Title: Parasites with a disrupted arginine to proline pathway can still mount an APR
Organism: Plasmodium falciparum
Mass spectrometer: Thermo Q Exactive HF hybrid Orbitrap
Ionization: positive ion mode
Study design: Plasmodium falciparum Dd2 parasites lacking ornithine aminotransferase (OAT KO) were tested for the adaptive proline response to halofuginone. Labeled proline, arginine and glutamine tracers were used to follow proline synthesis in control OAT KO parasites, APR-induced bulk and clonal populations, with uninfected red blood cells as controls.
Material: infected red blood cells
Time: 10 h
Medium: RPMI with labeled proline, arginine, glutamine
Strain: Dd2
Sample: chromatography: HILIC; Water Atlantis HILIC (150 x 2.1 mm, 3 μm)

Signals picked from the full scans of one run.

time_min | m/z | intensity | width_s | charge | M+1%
0.44 | 123.079 | 2.1e7 | 1 | 1 | 7
0.44 | 82.052 | 8.3e6 | 1 | 1 | 5
0.44 | 124.087 | 7.0e6 | 2 | 1 | 6
0.44 | 85.039 | 5.0e6 | 1 | - | -
0.44 | 141.000 | 4.9e6 | 1 | 1 | 7
0.44 | 214.089 | 1.8e8 | 1 | 1 | 0
0.44 | 158.027 | 2.0e7 | 2 | 1 | 6
0.44 | 215.092 | 2.0e7 | 1 | 1 | 3
0.47 | 196.169 | 1.2e7 | 2 | 1 | 12
0.47 | 198.185 | 1.1e7 | 5 | 1 | 13
0.48 | 214.089 | 1.2e8 | 2 | 1 | 12
0.48 | 158.027 | 1.2e7 | 2 | - | -
0.48 | 100.075 | 4.1e6 | 2 | - | -
0.50 | 102.128 | 4.1e7 | 2 | - | -
0.50 | 201.232 | 4.9e6 | 2 | 1 | 14
0.52 | 74.096 | 4.4e7 | 1 | - | -
0.52 | 102.128 | 4.3e7 | 2 | 1 | 7
0.53 | 102.128 | 4.3e7 | 1 | 1 | 7
0.53 | 74.096 | 4.2e7 | 1 | 1 | 5
0.55 | 74.096 | 4.6e7 | 3 | 1 | 5
0.55 | 201.232 | 6.6e6 | 4 | - | -
0.55 | 124.087 | 3.9e6 | 2 | - | -
0.55 | 102.128 | 4.9e7 | 2 | 1 | 0
0.56 | 198.185 | 4.2e6 | 2 | - | -
0.58 | 102.128 | 4.7e7 | 3 | - | -
0.58 | 74.096 | 4.2e7 | 1 | 1 | 5
0.58 | 201.232 | 6.2e6 | 3 | 1 | 13
0.58 | 102.128 | 4.7e7 | 1 | - | -
0.58 | 74.096 | 3.8e7 | 1 | 1 | 5
0.58 | 124.087 | 4.6e6 | 2 | 1 | 7
0.59 | 74.096 | 4.1e7 | 2 | - | -
0.61 | 124.087 | 5.1e6 | 1 | - | -
0.62 | 74.096 | 3.7e7 | 1 | 1 | 5
0.63 | 74.096 | 4.0e7 | 2 | - | -
0.63 | 198.185 | 4.1e6 | 2 | - | -
0.64 | 102.128 | 4.5e7 | 3 | 1 | 6
0.64 | 74.096 | 3.9e7 | 1 | 1 | 5
0.65 | 74.096 | 3.9e7 | 2 | 1 | 5
0.66 | 102.128 | 4.1e7 | 1 | - | -
0.66 | 124.087 | 5.6e6 | 3 | - | -
0.67 | 198.185 | 4.2e6 | 6 | - | -
0.67 | 74.096 | 3.7e7 | 2 | - | -
0.68 | 102.128 | 4.0e7 | 4 | 1 | 0
0.68 | 74.096 | 3.9e7 | 4 | - | -
0.71 | 124.087 | 5.7e6 | 2 | 1 | 7
0.72 | 124.087 | 5.8e6 | 2 | - | -
0.75 | 102.128 | 3.5e7 | 2 | - | -
0.75 | 74.096 | 3.4e7 | 3 | - | -
0.76 | 74.096 | 3.2e7 | 1 | - | -
0.76 | 74.096 | 3.4e7 | 1 | - | -
0.77 | 102.128 | 2.9e7 | 1 | - | -
0.78 | 102.128 | 3.3e7 | 1 | - | -
0.78 | 74.096 | 3.1e7 | 2 | - | -
0.78 | 124.087 | 6.6e6 | 1 | 1 | 7
0.80 | 102.128 | 3.4e7 | 4 | - | -
0.80 | 198.185 | 4.2e6 | 4 | 1 | 13
0.81 | 124.087 | 7.4e6 | 2 | - | -
0.81 | 74.096 | 3.1e7 | 2 | - | -
0.82 | 102.128 | 3.2e7 | 2 | 1 | 7
0.82 | 124.087 | 7.8e6 | 1 | - | -
0.82 | 198.185 | 4.1e6 | 2 | - | -
0.83 | 74.096 | 2.9e7 | 4 | 1 | 0
0.83 | 124.087 | 7.4e6 | 1 | - | -
0.88 | 102.128 | 2.8e7 | 3 | - | -
0.88 | 74.096 | 2.7e7 | 1 | - | -
0.89 | 74.096 | 2.6e7 | 2 | - | -
0.90 | 102.128 | 2.8e7 | 2 | 1 | 6
0.90 | 74.096 | 2.5e7 | 2 | - | -
0.90 | 124.087 | 8.7e6 | 1 | 1 | 7
0.92 | 198.185 | 4.0e6 | 1 | - | -
0.95 | 124.087 | 1.0e7 | 4 | - | -
0.95 | 74.096 | 2.3e7 | 1 | - | -
0.96 | 198.185 | 4.0e6 | 3 | 1 | 14
0.96 | 74.096 | 2.3e7 | 3 | 1 | 0
0.96 | 102.128 | 2.4e7 | 4 | - | -
0.97 | 124.087 | 1.1e7 | 3 | 1 | 6
0.99 | 74.096 | 2.0e7 | 5 | - | -
1.01 | 124.087 | 1.0e7 | 1 | - | -
1.03 | 124.087 | 1.2e7 | 3 | 1 | 7
1.03 | 198.185 | 4.2e6 | 4 | - | -
1.06 | 74.096 | 1.7e7 | 1 | 1 | 5
1.06 | 74.096 | 1.6e7 | 1 | - | -
1.06 | 124.087 | 1.1e7 | 1 | - | -
1.07 | 102.128 | 1.9e7 | 4 | 1 | 7
1.07 | 74.096 | 1.6e7 | 2 | - | -
1.08 | 198.185 | 4.0e6 | 2 | - | -
1.11 | 74.096 | 1.6e7 | 3 | - | -
1.11 | 198.185 | 4.4e6 | 7 | - | -
1.14 | 102.128 | 1.9e7 | 3 | - | -
1.14 | 74.096 | 1.4e7 | 3 | 1 | 5
1.14 | 124.087 | 1.4e7 | 4 | 1 | 0
1.15 | 296.045 | 5.8e6 | 12 | 1 | 4
1.16 | 102.128 | 1.7e7 | 2 | - | -
1.16 | 74.096 | 1.3e7 | 1 | 1 | 5
1.17 | 124.087 | 1.4e7 | 2 | - | -
1.19 | 102.128 | 1.6e7 | 3 | 1 | 6
1.19 | 74.096 | 1.2e7 | 2 | - | -
1.21 | 74.096 | 1.1e7 | 1 | - | -
1.24 | 124.087 | 1.6e7 | 3 | - | -
1.24 | 102.128 | 1.4e7 | 2 | - | -
1.24 | 198.185 | 4.7e6 | 4 | - | -
1.24 | 74.096 | 1.0e7 | 2 | 1 | 5
1.26 | 74.096 | 8.6e6 | 1 | - | -
1.27 | 124.087 | 1.7e7 | 2 | - | -
1.28 | 198.185 | 4.7e6 | 2 | - | -
1.29 | 124.087 | 1.7e7 | 1 | - | -
1.30 | 102.128 | 1.2e7 | 2 | - | -
1.31 | 124.087 | 1.8e7 | 1 | - | -
1.31 | 296.045 | 5.3e6 | 8 | - | -
1.31 | 198.185 | 4.7e6 | 1 | 1 | 13
1.32 | 74.096 | 7.1e6 | 1 | - | -
1.32 | 198.185 | 4.6e6 | 2 | 1 | 13
1.32 | 102.128 | 1.2e7 | 4 | - | -
1.34 | 124.087 | 1.9e7 | 2 | - | -
1.34 | 74.096 | 6.8e6 | 2 | - | -
1.37 | 74.096 | 5.5e6 | 3 | - | -
1.40 | 124.087 | 1.9e7 | 1 | - | -
1.41 | 102.128 | 8.3e6 | 2 | 1 | 0
1.41 | 265.003 | 4.1e6 | 4 | 1 | 3
1.41 | 124.087 | 2.0e7 | 3 | - | -
1.41 | 198.185 | 5.2e6 | 7 | - | -
1.41 | 196.170 | 3.8e6 | 4 | - | -
1.43 | 74.096 | 4.6e6 | 2 | - | -
1.44 | 196.170 | 3.8e6 | 3 | 1 | 1
1.44 | 102.128 | 7.6e6 | 3 | - | -
1.45 | 124.087 | 2.1e7 | 1 | 1 | 7
1.48 | 100.075 | 3.7e6 | 3 | - | -
1.49 | 102.128 | 6.3e6 | 4 | - | -
1.49 | 198.185 | 5.2e6 | 2 | - | -
1.52 | 124.087 | 2.2e7 | 1 | - | -
1.52 | 196.169 | 3.9e6 | 4 | - | -
1.54 | 124.087 | 1.8e7 | 1 | 1 | 8
1.54 | 102.128 | 4.4e6 | 1 | - | -
1.55 | 102.128 | 5.1e6 | 2 | - | -
1.56 | 124.087 | 2.2e7 | 2 | 1 | 7
1.56 | 198.185 | 5.2e6 | 3 | 1 | 13
1.56 | 196.170 | 3.9e6 | 3 | - | -
1.58 | 124.087 | 2.2e7 | 4 | - | -
1.58 | 102.128 | 4.0e6 | 1 | - | -
1.59 | 102.128 | 4.4e6 | 4 | - | -
1.64 | 124.087 | 2.1e7 | 11 | - | -
1.64 | 198.185 | 4.6e6 | 3 | - | -
1.69 | 214.089 | 1.3e7 | 3 | - | -
1.70 | 198.185 | 3.9e6 | 2 | - | -
1.72 | 214.089 | 1.2e7 | 3 | - | -
1.73 | 654.331 | 1.0e7 | 6 | 1 | 35
1.73 | 637.304 | 6.4e6 | 5 | 1 | 37
1.73 | 198.185 | 4.0e6 | 2 | - | -
1.77 | 420.331 | 4.9e6 | 4 | 1 | 24
1.79 | 198.185 | 4.2e6 | 4 | - | -
1.81 | 124.087 | 2.0e7 | 4 | - | -
1.82 | 685.622 | 1.3e7 | 4 | 1 | 50
1.82 | 198.185 | 3.9e6 | 2 | - | -
1.86 | 369.351 | 1.4e7 | 3 | 1 | 30
1.89 | 198.185 | 4.0e6 | 3 | - | -
1.93 | 701.617 | 4.0e7 | 4 | 1 | 49
1.93 | 648.628 | 5.7e6 | 3 | 1 | 44
1.93 | 198.185 | 4.0e6 | 2 | - | -
1.96 | 198.185 | 4.4e6 | 2 | - | -
1.97 | 119.086 | 4.9e6 | 1 | 1 | 17
1.97 | 399.250 | 4.5e6 | 4 | 1 | 20
1.98 | 265.003 | 4.3e6 | 2 | - | -
1.98 | 665.654 | 4.0e6 | 3 | 1 | 45
1.99 | 124.087 | 1.7e7 | 1 | - | -
1.99 | 135.080 | 4.8e6 | 1 | 1 | 10
1.99 | 415.210 | 1.4e8 | 3 | 1 | 27
1.99 | 432.237 | 7.3e7 | 3 | 1 | 27
1.99 | 460.268 | 3.0e7 | 4 | 1 | 28
1.99 | 119.086 | 1.9e7 | 3 | 1 | 10
1.99 | 437.192 | 3.9e6 | 3 | 1 | 27
2.00 | 281.138 | 7.1e6 | 4 | 1 | 17
2.01 | 135.080 | 5.2e6 | 3 | - | -
2.01 | 338.341 | 5.6e6 | 3 | 1 | 24
2.02 | 265.003 | 2.5e7 | 2 | - | -
2.04 | 124.087 | 2.3e7 | 4 | - | -
2.04 | 119.086 | 1.1e7 | 2 | - | -
2.06 | 196.169 | 3.8e6 | 14 | - | -
2.07 | 265.003 | 9.0e7 | 4 | 1 | 3
2.07 | 279.018 | 9.2e6 | 4 | 1 | 5
2.07 | 310.060 | 4.4e6 | 4 | 1 | 8
2.09 | 158.154 | 8.9e6 | 2 | 1 | 10
2.10 | 681.648 | 1.3e7 | 2 | 1 | 45
2.11 | 198.185 | 9.6e6 | 4 | 1 | 13
2.11 | 199.180 | 4.7e6 | 2 | 1 | 11
2.12 | 355.063 | 1.7e7 | 2 | 1 | 20
2.15 | 214.089 | 2.7e7 | 10 | - | -
2.16 | 124.087 | 1.2e7 | 1 | - | -
2.16 | 186.221 | 7.9e6 | 10 | 1 | 12
2.17 | 124.087 | 1.4e7 | 3 | - | -
2.23 | 124.087 | 1.7e7 | 2 | - | -
2.25 | 124.087 | 1.7e7 | 1 | - | -
2.25 | 198.185 | 4.5e6 | 5 | - | -
2.30 | 124.087 | 2.0e7 | 2 | - | -
2.33 | 124.087 | 2.1e7 | 2 | - | -
2.36 | 198.185 | 5.0e6 | 8 | - | -
2.39 | 124.087 | 2.3e7 | 4 | - | -
2.39 | 198.185 | 5.2e6 | 2 | - | -
2.41 | 124.087 | 2.4e7 | 2 | - | -
2.47 | 124.087 | 2.5e7 | 4 | - | -
2.51 | 124.087 | 2.4e7 | 1 | - | -
2.53 | 198.185 | 9.6e6 | 2 | 1 | 13
2.61 | 124.087 | 2.4e7 | 2 | - | -
2.65 | 124.087 | 2.4e7 | 1 | - | -
2.65 | 198.185 | 4.8e6 | 1 | - | -
2.65 | 171.149 | 4.0e6 | 2 | 1 | 11
2.67 | 198.185 | 4.8e6 | 2 | 1 | 13
2.67 | 171.149 | 4.2e6 | 1 | - | -
2.69 | 124.087 | 2.5e7 | 3 | - | -
2.70 | 198.185 | 4.9e6 | 2 | - | -
2.72 | 124.087 | 2.4e7 | 3 | 1 | 0
2.73 | 616.175 | 2.9e7 | 19 | 1 | 40
2.73 | 669.179 | 2.1e7 | 16 | 1 | 40
2.73 | 652.152 | 5.0e6 | 16 | 1 | 36
2.73 | 198.185 | 5.0e6 | 2 | - | -
2.76 | 124.087 | 2.4e7 | 2 | - | -
2.78 | 124.087 | 2.2e7 | 1 | - | -
2.79 | 198.185 | 4.8e6 | 2 | - | -
2.81 | 214.089 | 1.5e7 | 2 | - | -
2.86 | 198.185 | 4.8e6 | 5 | 1 | 13
2.86 | 124.087 | 2.3e7 | 1 | - | -
2.87 | 124.087 | 2.3e7 | 1 | - | -
2.89 | 186.221 | 3.7e6 | 1 | - | -
2.89 | 198.185 | 4.9e6 | 2 | 1 | 14
2.90 | 214.089 | 1.5e7 | 9 | - | -
2.93 | 198.185 | 4.8e6 | 3 | 1 | 14
2.94 | 186.221 | 4.1e6 | 4 | 1 | 13
2.94 | 124.087 | 2.4e7 | 2 | - | -
2.99 | 186.221 | 3.9e6 | 4 | 1 | 13
2.99 | 124.087 | 2.5e7 | 1 | 1 | 6
3.00 | 124.087 | 2.1e7 | 1 | - | -
3.04 | 124.087 | 2.3e7 | 2 | - | -
3.07 | 124.087 | 2.4e7 | 4 | - | -
3.11 | 186.221 | 3.8e6 | 12 | - | -
3.11 | 124.087 | 2.4e7 | 2 | - | -
3.11 | 198.185 | 4.6e6 | 2 | 1 | 14
3.13 | 124.087 | 2.2e7 | 3 | - | -
3.21 | 198.185 | 4.0e6 | 2 | - | -
3.23 | 616.175 | 7.7e7 | 16 | 1 | 40
3.23 | 669.179 | 4.7e7 | 22 | 1 | 41
3.23 | 652.152 | 1.1e7 | 20 | 1 | 35
3.23 | 614.180 | 5.0e6 | 15 | 1 | 37
3.25 | 651.144 | 4.0e6 | 20 | - | -
3.25 | 124.087 | 2.0e7 | 1 | - | -
3.27 | 198.185 | 3.8e6 | 3 | - | -
3.27 | 124.087 | 2.0e7 | 3 | - | -
3.28 | 214.089 | 1.7e7 | 21 | - | -
3.33 | 198.185 | 4.0e6 | 2 | - | -
3.38 | 124.087 | 2.2e7 | 6 | - | -
3.38 | 198.185 | 4.2e6 | 3 | - | -
3.40 | 124.087 | 2.3e7 | 1 | 1 | 6
3.40 | 186.221 | 4.1e6 | 2 | - | -
3.41 | 124.087 | 2.2e7 | 1 | 1 | 6
3.42 | 124.087 | 2.3e7 | 2 | - | -
3.42 | 198.185 | 4.4e6 | 3 | - | -
3.45 | 198.185 | 4.5e6 | 2 | 1 | 14
3.47 | 124.087 | 2.3e7 | 4 | - | -
3.50 | 186.221 | 5.3e6 | 6 | - | -
3.54 | 114.091 | 1.5e7 | 1 | - | -
3.58 | 186.221 | 6.0e6 | 6 | 1 | 13
3.60 | 114.091 | 5.5e7 | 2 | - | -
3.61 | 124.087 | 9.8e6 | 2 | 1 | 7
3.61 | 186.221 | 6.4e6 | 2 | 1 | 13
3.62 | 114.091 | 6.6e7 | 3 | - | -
3.62 | 198.185 | 4.5e6 | 2 | - | -
3.63 | 124.087 | 8.6e6 | 1 | - | -
3.64 | 115.095 | 4.4e6 | 1 | - | -
3.65 | 124.087 | 1.0e7 | 1 | - | -
3.65 | 198.185 | 4.6e6 | 2 | - | -
3.66 | 186.221 | 6.3e6 | 2 | - | -
3.67 | 114.091 | 8.0e7 | 3 | 1 | 6
3.68 | 124.087 | 1.2e7 | 2 | - | -
3.68 | 214.089 | 1.7e7 | 32 | - | -
3.70 | 114.091 | 7.7e7 | 2 | 1 | 0
3.71 | 124.087 | 1.7e7 | 3 | - | -
3.72 | 186.221 | 7.6e6 | 3 | - | -
3.72 | 114.091 | 7.4e7 | 2 | 1 | 7
3.72 | 198.185 | 4.5e6 | 5 | - | -
3.75 | 114.091 | 6.2e7 | 2 | 1 | 0
3.75 | 198.185 | 4.1e6 | 2 | - | -
3.76 | 124.087 | 1.9e7 | 4 | - | -
3.78 | 114.091 | 5.5e7 | 2 | - | -
3.78 | 198.185 | 4.3e6 | 3 | - | -
3.78 | 114.091 | 5.1e7 | 2 | - | -
3.79 | 124.087 | 2.1e7 | 4 | - | -
3.79 | 186.221 | 8.1e6 | 6 | - | -
3.83 | 198.185 | 4.2e6 | 1 | - | -
3.85 | 114.091 | 1.8e7 | 2 | - | -
3.86 | 114.091 | 1.3e7 | 1 | - | -
3.86 | 186.221 | 9.5e6 | 3 | - | -
3.89 | 124.087 | 2.1e7 | 1 | - | -
3.93 | 186.221 | 1.1e7 | 4 | 1 | 13
3.93 | 123.055 | 5.3e6 | 2 | - | -
3.93 | 124.087 | 2.1e7 | 4 | 1 | 7
3.93 | 198.185 | 4.4e6 | 4 | - | -
3.94 | 214.089 | 1.5e7 | 6 | - | -
3.96 | 124.087 | 2.1e7 | 2 | - | -
3.96 | 123.055 | 5.1e6 | 1 | 1 | 1
3.97 | 123.055 | 5.7e6 | 4 | - | -
3.97 | 198.185 | 4.2e6 | 4 | - | -
3.99 | 124.087 | 2.0e7 | 4 | - | -
3.99 | 214.089 | 1.4e7 | 2 | - | -
4.00 | 123.056 | 4.4e6 | 3 | - | -
4.01 | 214.089 | 1.8e7 | 4 | 1 | 0
4.01 | 123.055 | 4.1e6 | 2 | - | -
4.06 | 124.087 | 1.9e7 | 3 | - | -
4.06 | 198.185 | 4.0e6 | 4 | - | -
4.10 | 124.087 | 1.9e7 | 2 | 1 | 0
4.10 | 198.185 | 4.1e6 | 2 | - | -
4.17 | 124.087 | 1.9e7 | 1 | - | -
4.18 | 186.222 | 1.7e7 | 15 | - | -
4.20 | 124.087 | 1.8e7 | 1 | - | -
4.20 | 198.185 | 4.0e6 | 2 | 1 | 13
4.21 | 124.087 | 1.9e7 | 3 | - | -
4.21 | 186.221 | 1.7e7 | 1 | - | -
4.24 | 124.087 | 1.8e7 | 6 | - | -
4.24 | 198.185 | 4.0e6 | 4 | - | -
4.34 | 124.087 | 1.7e7 | 2 | - | -
4.35 | 214.089 | 2.1e7 | 17 | - | -
4.37 | 198.185 | 3.9e6 | 2 | 1 | 1
4.39 | 650.181 | 5.7e6 | 4 | 1 | 40
4.39 | 198.185 | 3.8e6 | 1 | - | -
4.40 | 186.221 | 2.8e7 | 12 | - | -
4.43 | 298.096 | 4.2e6 | 8 | 1 | 12
4.43 | 198.185 | 3.9e6 | 3 | - | -
4.44 | 124.087 | 1.7e7 | 2 | - | -
4.44 | 195.123 | 6.1e6 | 11 | 1 | 9
4.45 | 198.185 | 4.0e6 | 2 | - | -
4.45 | 124.087 | 1.6e7 | 1 | - | -
4.48 | 214.089 | 2.9e7 | 7 | - | -
4.48 | 186.221 | 3.2e7 | 5 | - | -
4.50 | 214.090 | 2.9e7 | 1 | 1 | 0
4.52 | 124.087 | 1.5e7 | 1 | - | -
4.53 | 186.222 | 3.6e7 | 3 | - | -
4.56 | 124.087 | 1.5e7 | 2 | 1 | 6
4.59 | 124.087 | 1.3e7 | 2 | 1 | 7
4.60 | 198.185 | 3.8e6 | 2 | 1 | 1
4.62 | 186.221 | 5.0e7 | 6 | - | -
4.63 | 124.087 | 1.3e7 | 1 | - | -
4.66 | 124.087 | 1.2e7 | 6 | - | -
4.68 | 198.185 | 4.0e6 | 3 | - | -
4.68 | 214.089 | 3.1e7 | 15 | - | -
4.73 | 130.159 | 3.9e6 | 5 | - | -
4.74 | 186.221 | 8.1e7 | 8 | - | -
4.74 | 198.185 | 4.0e6 | 3 | - | -
4.77 | 186.221 | 7.9e7 | 1 | 1 | 12
4.77 | 124.087 | 8.5e6 | 2 | - | -
4.78 | 214.089 | 3.3e7 | 2 | 1 | 11
4.80 | 186.221 | 1.0e8 | 2 | - | -
4.80 | 124.087 | 8.3e6 | 3 | - | -
4.80 | 130.159 | 4.2e6 | 3 | - | -
4.81 | 360.362 | 1.0e7 | 2 | 1 | 28
4.81 | 198.185 | 3.7e6 | 3 | - | -
4.81 | 214.089 | 3.4e7 | 27 | - | -
4.83 | 366.291 | 5.1e6 | 3 | 1 | 25
4.83 | 332.330 | 2.5e8 | 3 | 1 | 25
4.85 | 338.260 | 7.9e6 | 3 | 1 | 23
4.85 | 91.054 | 3.7e6 | 2 | 1 | 7
4.86 | 304.299 | 4.5e8 | 3 | 1 | 23
4.86 | 76.074 | 4.1e6 | 2 | - | -
4.86 | 76.073 | 3.8e6 | 3 | - | -
4.87 | 374.341 | 5.6e6 | 3 | 1 | 24
4.89 | 186.221 | 2.0e8 | 4 | 1 | 13
4.89 | 124.087 | 5.9e6 | 1 | - | -
4.90 | 346.309 | 3.7e7 | 3 | 1 | 25
4.90 | 124.087 | 5.8e6 | 5 | - | -
4.90 | 258.279 | 4.4e6 | 3 | - | -
4.92 | 372.242 | 1.2e7 | 2 | 1 | 26
4.92 | 358.227 | 9.2e6 | 2 | 1 | 27
4.92 | 242.284 | 7.7e6 | 3 | 1 | 17
4.94 | 318.278 | 8.0e7 | 3 | 1 | 24
4.94 | 316.320 | 1.3e7 | 5 | 1 | 19
4.94 | 230.247 | 3.7e6 | 2 | 1 | 14
4.95 | 334.273 | 2.2e7 | 3 | 1 | 21
4.95 | 348.325 | 2.1e7 | 4 | 1 | 24
4.95 | 214.253 | 4.9e6 | 3 | 1 | 14
4.96 | 130.159 | 1.1e7 | 2 | - | -
4.97 | 288.289 | 5.0e7 | 7 | 1 | 18
4.97 | 130.159 | 2.8e7 | 2 | - | -
4.97 | 320.257 | 9.5e7 | 2 | 1 | 22
4.98 | 130.159 | 5.6e7 | 3 | 1 | 9
4.99 | 130.159 | 5.6e7 | 1 | 1 | 9
4.99 | 360.289 | 1.2e7 | 4 | - | -
5.00 | 320.294 | 2.0e7 | 3 | 1 | 21
5.00 | 306.242 | 5.6e7 | 2 | 1 | 20
5.02 | 137.046 | 1.6e7 | 2 | - | -
5.03 | 226.159 | 1.1e7 | 2 | 1 | 18
5.03 | 124.087 | 3.7e6 | 1 | - | -
5.05 | 137.046 | 2.0e7 | 3 | 1 | 5
5.07 | 137.046 | 1.8e7 | 3 | - | -
5.09 | 124.087 | 3.8e6 | 2 | - | -
5.14 | 124.087 | 5.0e6 | 4 | - | -
5.23 | 124.087 | 7.6e6 | 5 | 1 | 6
5.30 | 603.534 | 1.4e7 | 3 | 1 | 43
5.30 | 601.518 | 7.3e6 | 3 | 1 | 45
5.30 | 575.502 | 5.9e6 | 3 | 1 | 41
5.30 | 577.518 | 1.6e7 | 3 | 1 | 43
5.30 | 605.550 | 6.5e6 | 4 | 1 | 44
5.35 | 214.089 | 2.5e7 | 6 | - | -
5.37 | 124.087 | 3.9e6 | 6 | - | -
5.37 | 198.185 | 3.8e6 | 2 | - | -
